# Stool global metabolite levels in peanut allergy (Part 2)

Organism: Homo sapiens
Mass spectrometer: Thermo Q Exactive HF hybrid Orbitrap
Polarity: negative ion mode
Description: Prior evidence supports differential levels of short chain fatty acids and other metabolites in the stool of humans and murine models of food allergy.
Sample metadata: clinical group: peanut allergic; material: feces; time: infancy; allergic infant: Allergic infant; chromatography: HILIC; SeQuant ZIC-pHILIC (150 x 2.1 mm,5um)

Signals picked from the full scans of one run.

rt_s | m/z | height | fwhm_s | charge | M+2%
532 | 96.9688 | 7.1e4 | 18 | - | -
533 | 150.0416 | 2.5e5 | 15 | - | -
533 | 133.0501 | 1.3e5 | 15 | - | -
533 | 252.0805 | 1.0e5 | 9 | - | -
533 | 167.0268 | 9.6e4 | 12 | - | -
533 | 186.0769 | 8.1e4 | 15 | - | -
533 | 145.0502 | 7.9e4 | 21 | - | -
533 | 252.0876 | 7.9e4 | 13 | - | -
533 | 415.1837 | 5.8e4 | 18 | - | -
533 | 454.1929 | 5.6e4 | 24 | - | -
535 | 302.1358 | 4.1e5 | 18 | 1 | -
535 | 499.1308 | 3.9e5 | 10 | 1 | -
535 | 189.0220 | 3.6e5 | 15 | 2 | -
535 | 389.1678 | 3.0e5 | 23 | 1 | -
535 | 194.0798 | 2.1e5 | 15 | - | -
535 | 90.9702 | 2.0e5 | 44 | - | -
535 | 271.0438 | 1.8e5 | 16 | - | -
535 | 198.0272 | 1.3e5 | 15 | - | -
535 | 312.0572 | 8.2e4 | 21 | - | -
535 | 286.1886 | 6.5e4 | 27 | - | -
535 | 278.1244 | 5.8e4 | 10 | - | -
536 | 249.1333 | 1.8e5 | 16 | - | -
536 | 248.9926 | 1.3e5 | 12 | 1 | -
536 | 501.1470 | 1.1e5 | 13 | - | -
536 | 300.0394 | 8.2e4 | 16 | - | -
536 | 377.1564 | 5.8e4 | 24 | - | -
538 | 305.0514 | 2.8e5 | 16 | - | -
538 | 121.0286 | 1.1e5 | 33 | - | -
538 | 233.0777 | 8.8e4 | 15 | - | -
538 | 137.0161 | 6.0e4 | 10 | - | -
538 | 200.0798 | 5.7e4 | 7 | - | -
539 | 215.0229 | 2.7e5 | 12 | - | -
539 | 360.1777 | 1.6e5 | 24 | 1 | -
539 | 283.0682 | 1.1e5 | 18 | - | -
539 | 150.5637 | 1.0e5 | 12 | - | -
539 | 182.0454 | 9.6e4 | 30 | - | -
539 | 131.0900 | 8.8e4 | 12 | - | -
539 | 322.0540 | 7.4e4 | 12 | - | -
539 | 159.0114 | 7.0e4 | 15 | - | -
539 | 413.1305 | 6.2e4 | 9 | - | -
541 | 100.9847 | 4.1e5 | 98 | - | -
541 | 225.0990 | 2.6e5 | 17 | - | -
541 | 101.0234 | 1.5e5 | 11 | - | -
541 | 224.0562 | 1.1e5 | 14 | - | -
541 | 255.1097 | 1.0e5 | 30 | - | -
541 | 205.0351 | 9.6e4 | 23 | - | -
541 | 217.1076 | 9.5e4 | 16 | - | -
541 | 413.1681 | 7.6e4 | 18 | - | -
541 | 427.1092 | 7.4e4 | 29 | - | -
541 | 127.0395 | 5.9e4 | 18 | - | -
541 | 206.0666 | 5.6e4 | 19 | - | -
542 | 128.0709 | 1.8e5 | 14 | - | -
542 | 250.0394 | 9.6e4 | 15 | - | -
542 | 157.0249 | 6.3e4 | 13 | - | -
542 | 210.0882 | 5.9e4 | 24 | - | -
544 | 132.0293 | 1.8e5 | 17 | - | -
544 | 260.0886 | 1.8e5 | 18 | - | -
544 | 103.0390 | 1.7e5 | 22 | - | -
544 | 397.0985 | 6.0e4 | 21 | - | -
545 | 132.0296 | 1.7e5 | 15 | - | -
545 | 175.0356 | 1.5e5 | 14 | - | -
545 | 308.0997 | 9.6e4 | 15 | - | -
545 | 399.1143 | 9.4e4 | 13 | - | -
545 | 255.1103 | 8.5e4 | 18 | - | -
547 | 165.0764 | 1.3e5 | 7 | - | -
547 | 104.9985 | 6.1e4 | 9 | - | -
547 | 189.0510 | 6.1e4 | 15 | - | -
548 | 73.0284 | 3.8e5 | 91 | - | -
548 | 175.0607 | 2.7e5 | 17 | - | -
548 | 263.0772 | 2.0e5 | 32 | - | -
548 | 91.0389 | 1.8e5 | 26 | - | -
548 | 88.0393 | 1.6e5 | 17 | - | -
548 | 293.1143 | 1.6e5 | 18 | - | -
548 | 244.0937 | 1.4e5 | 46 | - | -
548 | 144.0662 | 1.3e5 | 16 | - | -
548 | 276.0724 | 1.2e5 | 15 | - | -
548 | 131.0901 | 1.2e5 | 10 | - | -
548 | 323.0438 | 8.3e4 | 11 | - | -
548 | 359.2299 | 7.5e4 | 35 | - | -
548 | 115.0756 | 7.2e4 | 30 | - | -
548 | 336.0989 | 6.9e4 | 6 | - | -
548 | 277.0733 | 6.4e4 | 11 | - | -
548 | 351.1407 | 6.0e4 | 22 | - | -
548 | 233.1045 | 6.0e4 | 23 | - | -
548 | 231.0619 | 6.0e4 | 11 | - | -
548 | 113.0348 | 5.6e4 | 19 | - | -
550 | 122.0847 | 3.9e5 | 17 | - | -
550 | 227.0227 | 3.7e5 | 22 | - | -
550 | 116.0486 | 3.6e5 | 11 | - | -
550 | 219.0507 | 2.9e5 | 19 | - | -
550 | 177.0818 | 2.6e5 | 20 | - | -
550 | 259.0725 | 2.2e5 | 14 | - | -
550 | 148.0432 | 1.5e5 | 35 | - | -
550 | 105.0375 | 8.9e4 | 7 | - | -
550 | 122.0526 | 8.6e4 | 22 | - | -
550 | 289.1039 | 8.2e4 | 17 | - | -
550 | 95.9792 | 7.9e4 | 11 | - | -
550 | 305.0685 | 6.7e4 | 9 | - | -
550 | 244.0283 | 6.2e4 | 7 | - | -
550 | 163.0241 | 6.1e4 | 17 | - | -
550 | 341.1087 | 5.9e4 | 14 | - | -
552 | 88.0393 | 3.7e5 | 14 | - | -
552 | 178.0339 | 3.0e5 | 16 | 1 | -
552 | 263.0580 | 2.7e5 | 14 | - | -
552 | 329.1093 | 2.4e5 | 25 | - | -
552 | 261.0729 | 1.9e5 | 22 | - | -
552 | 328.0965 | 1.4e5 | 14 | - | -
552 | 262.0931 | 1.1e5 | 16 | - | -
552 | 157.0499 | 9.1e4 | 10 | - | -
552 | 401.1301 | 8.7e4 | 8 | - | -
552 | 240.0546 | 7.5e4 | 23 | - | -
552 | 256.0937 | 7.4e4 | 11 | - | -
552 | 143.0344 | 7.3e4 | 35 | - | -
552 | 342.1190 | 7.0e4 | 11 | - | -
552 | 160.1053 | 6.5e4 | 11 | - | -
552 | 159.0445 | 6.5e4 | 11 | - | -
552 | 529.2260 | 5.8e4 | 8 | - | -
552 | 303.1311 | 5.7e4 | 20 | - | -
553 | 258.1822 | 2.6e5 | 25 | - | -
553 | 166.0538 | 2.0e5 | 71 | - | -
553 | 101.0234 | 1.9e5 | 16 | - | -
553 | 242.1146 | 1.5e5 | 17 | - | -
553 | 143.1071 | 1.4e5 | 35 | - | -
553 | 306.0876 | 1.4e5 | 14 | - | -
553 | 342.1668 | 1.0e5 | 20 | - | -
553 | 387.1886 | 8.6e4 | 22 | - | -
553 | 113.0600 | 6.9e4 | 11 | - | -
553 | 92.0206 | 5.8e4 | 23 | - | -
555 | 227.0782 | 2.0e5 | 16 | - | -
555 | 129.0604 | 1.9e5 | 23 | - | -
555 | 301.0496 | 1.8e5 | 13 | - | -
555 | 237.0875 | 1.1e5 | 22 | - | -
555 | 158.5909 | 9.9e4 | 6 | - | -
555 | 159.5424 | 9.5e4 | 6 | - | -
555 | 370.1355 | 8.2e4 | 14 | - | -
555 | 104.9991 | 7.5e4 | 10 | - | -
555 | 276.1199 | 6.8e4 | 28 | - | -
555 | 105.0379 | 6.4e4 | 7 | - | -
555 | 217.0351 | 6.2e4 | 16 | - | -
556 | 292.1039 | 3.3e5 | 15 | 1 | -
556 | 149.0784 | 3.0e5 | 13 | - | -
556 | 311.0982 | 3.0e5 | 22 | 1 | -
556 | 276.1087 | 2.9e5 | 16 | - | -
556 | 215.0559 | 2.9e5 | 16 | - | -
556 | 131.0454 | 2.5e5 | 13 | - | -
556 | 193.0349 | 2.4e5 | 19 | - | -
556 | 323.0789 | 2.4e5 | 13 | - | -
556 | 128.0345 | 2.3e5 | 45 | - | -
556 | 165.0664 | 2.0e5 | 10 | - | -
556 | 315.0932 | 1.9e5 | 11 | - | -
556 | 357.0760 | 1.8e5 | 17 | - | -
556 | 124.9873 | 1.4e5 | 26 | - | -
556 | 212.0407 | 1.2e5 | 20 | - | -
556 | 309.1190 | 9.6e4 | 11 | - | -
556 | 306.1303 | 9.1e4 | 20 | - | -
556 | 178.5355 | 8.6e4 | 13 | - | -
556 | 281.0878 | 8.3e4 | 19 | - | -
556 | 157.0502 | 8.3e4 | 10 | - | -
556 | 94.0285 | 8.1e4 | 19 | - | -
556 | 329.0979 | 6.3e4 | 14 | - | -
556 | 305.0877 | 6.2e4 | 29 | - | -
556 | 387.1525 | 6.1e4 | 10 | - | -
556 | 171.1383 | 6.1e4 | 25 | - | -
556 | 424.1463 | 5.6e4 | 22 | - | -
558 | 183.0768 | 3.8e5 | 13 | - | -
558 | 220.1782 | 1.4e5 | 22 | - | -
558 | 287.0883 | 1.3e5 | 14 | - | -
558 | 264.1087 | 1.3e5 | 16 | - | -
558 | 401.1667 | 1.2e5 | 16 | - | -
558 | 94.0290 | 9.7e4 | 13 | - | -
558 | 279.0720 | 8.5e4 | 28 | - | -
558 | 275.0775 | 7.1e4 | 19 | - | -
560 | 504.2196 | 4.0e5 | 21 | 1 | -
560 | 209.0563 | 3.6e5 | 14 | - | -
560 | 176.9972 | 3.6e5 | 14 | - | -
560 | 129.0187 | 2.0e5 | 21 | - | -
560 | 261.0550 | 1.8e5 | 14 | - | -
560 | 343.0880 | 1.5e5 | 14 | - | -
560 | 136.0871 | 1.2e5 | 11 | - | -
560 | 216.0511 | 1.2e5 | 32 | - | -
560 | 115.0755 | 1.2e5 | 16 | - | -
560 | 345.1033 | 8.1e4 | 8 | - | -
560 | 356.0915 | 8.1e4 | 14 | - | -
560 | 365.1354 | 7.5e4 | 14 | - | -
560 | 437.1777 | 7.5e4 | 13 | - | -
560 | 201.1240 | 7.3e4 | 17 | - | -
560 | 298.1049 | 7.0e4 | 18 | - | -
561 | 453.1728 | 3.1e5 | 19 | 1 | -
561 | 346.1616 | 2.0e5 | 29 | 1 | -
561 | 619.2458 | 1.6e5 | 31 | 1 | -
561 | 323.0620 | 1.5e5 | 26 | - | -
561 | 165.0661 | 1.2e5 | 17 | - | -
561 | 122.0848 | 8.1e4 | 9 | - | -
561 | 386.2410 | 6.4e4 | 13 | - | -
561 | 421.1823 | 6.2e4 | 11 | - | -
561 | 184.0609 | 6.0e4 | 13 | - | -
561 | 143.0397 | 5.9e4 | 35 | - | -
561 | 400.1462 | 5.9e4 | 29 | - | -
563 | 171.0770 | 3.5e5 | 54 | - | -
563 | 429.1990 | 2.0e5 | 30 | 1 | -
563 | 304.1036 | 1.8e5 | 31 | - | -
563 | 147.0293 | 1.4e5 | 22 | - | -
563 | 144.0293 | 1.1e5 | 11 | - | -
563 | 100.0393 | 1.0e5 | 18 | - | -
563 | 214.0956 | 8.7e4 | 14 | - | -
563 | 348.1300 | 8.4e4 | 9 | - | -
563 | 429.1246 | 8.3e4 | 26 | - | -
563 | 197.0563 | 8.2e4 | 13 | - | -
563 | 183.0292 | 8.2e4 | 15 | - | -
563 | 178.0716 | 7.7e4 | 14 | - | -
563 | 89.0081 | 6.3e4 | 29 | - | -
563 | 101.0599 | 5.7e4 | 47 | - | -
564 | 337.0947 | 2.7e5 | 37 | - | -
564 | 120.0690 | 2.2e5 | 8 | - | -
564 | 307.0671 | 1.2e5 | 23 | - | -
564 | 181.0136 | 1.1e5 | 11 | - | -
564 | 246.0983 | 9.2e4 | 30 | - | -
564 | 181.0596 | 7.8e4 | 24 | - | -
564 | 100.0395 | 7.3e4 | 16 | - | -
564 | 355.1983 | 6.8e4 | 20 | - | -
564 | 330.0465 | 6.8e4 | 24 | - | -
564 | 103.0392 | 6.1e4 | 19 | - | -
566 | 191.0747 | 9.5e4 | 13 | - | -
566 | 136.0874 | 8.8e4 | 13 | - | -
566 | 359.1193 | 7.5e4 | 11 | - | -
566 | 215.0920 | 6.6e4 | 18 | - | -
566 | 103.9981 | 5.7e4 | 13 | - | -
567 | 154.0141 | 2.3e5 | 21 | - | -
567 | 120.0691 | 1.9e5 | 6 | - | -
567 | 179.0996 | 1.2e5 | 14 | - | -
567 | 297.0830 | 7.6e4 | 14 | - | -
567 | 101.0598 | 7.2e4 | 11 | - | -
567 | 202.0829 | 6.9e4 | 24 | - | -
567 | 330.1308 | 5.7e4 | 23 | - | -
569 | 187.1083 | 3.8e5 | 13 | - | -
569 | 156.0773 | 2.8e5 | 16 | - | -
569 | 342.1306 | 2.4e5 | 19 | 1 | -
569 | 338.1107 | 2.0e5 | 14 | - | -
569 | 161.0562 | 1.2e5 | 14 | - | -
569 | 91.0389 | 1.1e5 | 16 | - | -
569 | 114.0775 | 9.7e4 | 14 | - | -
569 | 173.0451 | 9.2e4 | 21 | - | -
569 | 174.0407 | 8.8e4 | 10 | - | -
569 | 464.1888 | 7.8e4 | 11 | - | -
569 | 336.0986 | 7.4e4 | 23 | - | -
569 | 267.0721 | 6.9e4 | 18 | - | -
569 | 203.0922 | 6.4e4 | 13 | - | -
569 | 146.0453 | 6.3e4 | 12 | - | -
569 | 176.0562 | 6.3e4 | 9 | - | -
570 | 259.0935 | 2.9e5 | 13 | - | -
570 | 250.0932 | 2.9e5 | 21 | 1 | -
570 | 215.0227 | 1.3e5 | 11 | - | -
570 | 200.0672 | 1.1e5 | 24 | - | -
570 | 160.0610 | 9.5e4 | 16 | - | -
570 | 182.0453 | 9.3e4 | 19 | - | -
570 | 347.1461 | 8.8e4 | 13 | - | -
570 | 381.0286 | 8.7e4 | 15 | - | -
570 | 175.0245 | 8.2e4 | 16 | - | -
570 | 143.0456 | 7.6e4 | 9 | - | -
570 | 317.0990 | 7.3e4 | 27 | - | -
570 | 235.0457 | 6.4e4 | 19 | - | -
572 | 180.0231 | 2.5e5 | 10 | - | -
574 | 202.0482 | 4.1e5 | 18 | 1 | -
574 | 180.0220 | 2.5e5 | 13 | - | -
574 | 180.1088 | 1.4e5 | 16 | - | -
574 | 300.1199 | 1.0e5 | 18 | - | -
574 | 85.0286 | 8.5e4 | 8 | - | -
574 | 339.1100 | 8.0e4 | 10 | - | -
574 | 215.1034 | 7.9e4 | 16 | - | -
574 | 111.0191 | 6.7e4 | 10 | - | -
574 | 381.1522 | 6.7e4 | 15 | - | -
576 | 144.0296 | 3.1e5 | 15 | - | -
576 | 236.0772 | 3.1e5 | 18 | - | -
576 | 293.0687 | 2.6e5 | 10 | - | -
576 | 295.0843 | 1.1e5 | 9 | - | -
576 | 330.1194 | 9.2e4 | 16 | 1 | -
576 | 541.2264 | 9.2e4 | 15 | 1 | -
576 | 216.1235 | 7.6e4 | 12 | - | -
576 | 276.0545 | 7.2e4 | 10 | - | -
576 | 143.0456 | 7.2e4 | 13 | - | -
576 | 285.0826 | 6.9e4 | 12 | - | -
576 | 229.0463 | 6.6e4 | 20 | - | -
576 | 387.1144 | 6.5e4 | 9 | - | -
577 | 302.0992 | 3.2e5 | 13 | 1 | -
577 | 180.1101 | 2.6e5 | 17 | - | -
577 | 273.0617 | 1.8e5 | 20 | - | -
577 | 373.1729 | 1.7e5 | 41 | - | -
577 | 72.9920 | 1.2e5 | 19 | - | -
577 | 308.0995 | 1.1e5 | 24 | - | -
577 | 353.0483 | 1.1e5 | 13 | - | -
579 | 86.0362 | 8.6e4 | 6 | - | -
579 | 377.1564 | 6.8e4 | 20 | - | -
580 | 173.0816 | 2.3e5 | 11 | - | -
580 | 407.1669 | 1.9e5 | 15 | - | -
580 | 135.0000 | 1.8e5 | 8 | - | -
580 | 340.1037 | 1.7e5 | 13 | 1 | -
580 | 117.0742 | 8.0e4 | 17 | - | -
580 | 239.1031 | 7.0e4 | 15 | - | -
580 | 101.0599 | 6.8e4 | 10 | - | -
580 | 165.5687 | 6.6e4 | 12 | - | -
580 | 122.0239 | 5.8e4 | 22 | - | -
580 | 98.0237 | 5.8e4 | 31 | - | -
580 | 117.0184 | 5.7e4 | 26 | - | -
580 | 212.0561 | 5.7e4 | 20 | - | -
582 | 293.0879 | 3.5e5 | 20 | 1 | -
582 | 220.0822 | 3.4e5 | 24 | - | -
582 | 335.0790 | 3.1e5 | 13 | 1 | -
582 | 241.0939 | 1.9e5 | 20 | - | -
582 | 332.1463 | 1.8e5 | 25 | - | -
582 | 254.0782 | 1.6e5 | 13 | - | -
582 | 203.0750 | 1.5e5 | 12 | - | -
582 | 367.0880 | 1.1e5 | 13 | - | -
582 | 408.2136 | 1.1e5 | 10 | - | -
582 | 383.1307 | 9.0e4 | 12 | - | -
582 | 380.1200 | 8.2e4 | 6 | - | -
582 | 345.0684 | 7.5e4 | 10 | - | -
582 | 383.0836 | 6.9e4 | 19 | - | -
582 | 334.0830 | 6.3e4 | 12 | - | -
582 | 160.0245 | 5.9e4 | 8 | - | -
584 | 163.0608 | 2.6e5 | 17 | - | -
584 | 398.1301 | 2.6e5 | 13 | 1 | -
584 | 199.0219 | 2.2e5 | 12 | - | -
584 | 196.0724 | 1.9e5 | 13 | - | -
584 | 362.0773 | 1.8e5 | 10 | - | -
584 | 315.2035 | 1.5e5 | 29 | - | -
584 | 288.1144 | 1.2e5 | 15 | - | -
584 | 185.0561 | 1.2e5 | 12 | - | -
584 | 577.2363 | 1.1e5 | 17 | - | -
584 | 160.0692 | 9.0e4 | 12 | - | -
584 | 387.1409 | 6.3e4 | 17 | - | -
584 | 399.1143 | 6.0e4 | 13 | - | -
584 | 254.0670 | 5.9e4 | 8 | - | -
584 | 197.0563 | 5.7e4 | 12 | - | -
584 | 276.1386 | 5.6e4 | 17 | - | -
585 | 412.2199 | 2.6e5 | 13 | 1 | -
585 | 240.0358 | 2.5e5 | 12 | - | -
585 | 168.0661 | 1.6e5 | 19 | - | -
585 | 166.0536 | 1.5e5 | 27 | - | -
585 | 176.4826 | 1.2e5 | 10 | - | -
585 | 177.6000 | 1.2e5 | 10 | - | -
585 | 115.0390 | 1.1e5 | 20 | - | -
585 | 258.1821 | 1.0e5 | 17 | - | -
585 | 238.0717 | 9.8e4 | 25 | - | -
585 | 161.0143 | 8.7e4 | 9 | - | -
585 | 277.0571 | 8.6e4 | 12 | - | -
585 | 359.1572 | 7.7e4 | 17 | - | -
585 | 158.0814 | 7.7e4 | 13 | - | -
585 | 111.0191 | 7.4e4 | 19 | - | -
585 | 787.3471 | 6.4e4 | 19 | - | -
587 | 306.1194 | 3.3e5 | 17 | - | -
587 | 341.0722 | 2.9e5 | 10 | - | -
587 | 382.0811 | 1.8e5 | 17 | - | -
587 | 316.1511 | 1.8e5 | 29 | - | -
587 | 93.0334 | 1.5e5 | 57 | - | -
587 | 470.1514 | 1.2e5 | 17 | - | -
587 | 115.0393 | 1.1e5 | 10 | - | -
587 | 401.0934 | 9.9e4 | 7 | - | -
587 | 387.2250 | 9.9e4 | 23 | - | -
587 | 99.0079 | 9.4e4 | 13 | - | -
587 | 237.0978 | 7.5e4 | 32 | - | -
587 | 393.1702 | 7.1e4 | 12 | - | -
587 | 158.9925 | 6.5e4 | 13 | - | -
587 | 577.1988 | 6.5e4 | 17 | - | -
587 | 320.0673 | 6.4e4 | 20 | - | -
587 | 216.9810 | 5.9e4 | 7 | - | -
587 | 141.0183 | 5.7e4 | 15 | - | -
589 | 321.0634 | 2.7e5 | 22 | - | -
589 | 350.0774 | 1.9e5 | 10 | - | -
589 | 369.1037 | 1.5e5 | 17 | - | -
589 | 413.1295 | 1.4e5 | 15 | - | -
589 | 144.0296 | 1.4e5 | 12 | - | -
589 | 103.0028 | 1.1e5 | 12 | - | -
589 | 365.0894 | 1.0e5 | 20 | - | -
589 | 97.0285 | 8.3e4 | 17 | - | -
589 | 232.0282 | 8.1e4 | 7 | - | -
589 | 95.9792 | 7.6e4 | 32 | - | -
589 | 164.0278 | 5.7e4 | 17 | - | -
591 | 274.0932 | 3.7e5 | 17 | 1 | -
591 | 207.0506 | 3.1e5 | 19 | - | -
591 | 458.1514 | 1.7e5 | 10 | - | -
591 | 338.0777 | 1.7e5 | 14 | - | -
591 | 321.1190 | 1.4e5 | 20 | - | -
591 | 332.1251 | 1.1e5 | 20 | - | -
591 | 299.1000 | 9.8e4 | 30 | - | -
591 | 158.0453 | 7.6e4 | 7 | - | -
591 | 219.0872 | 6.9e4 | 15 | - | -
591 | 361.1252 | 6.8e4 | 14 | - | -
591 | 129.0549 | 6.5e4 | 9 | - | -
591 | 213.0877 | 6.2e4 | 17 | - | -
591 | 158.0817 | 6.0e4 | 15 | - | -
591 | 187.0215 | 5.6e4 | 10 | - | -
592 | 501.1992 | 2.2e5 | 18 | 1 | -
592 | 279.1084 | 1.6e5 | 30 | - | -
592 | 289.1041 | 1.2e5 | 32 | - | -
592 | 121.0286 | 1.2e5 | 29 | - | -
592 | 148.0432 | 1.1e5 | 35 | - | -
592 | 220.1785 | 1.0e5 | 46 | - | -
592 | 420.2351 | 7.2e4 | 15 | - | -
592 | 154.0617 | 6.2e4 | 8 | - | -
592 | 499.2157 | 6.2e4 | 15 | - | -
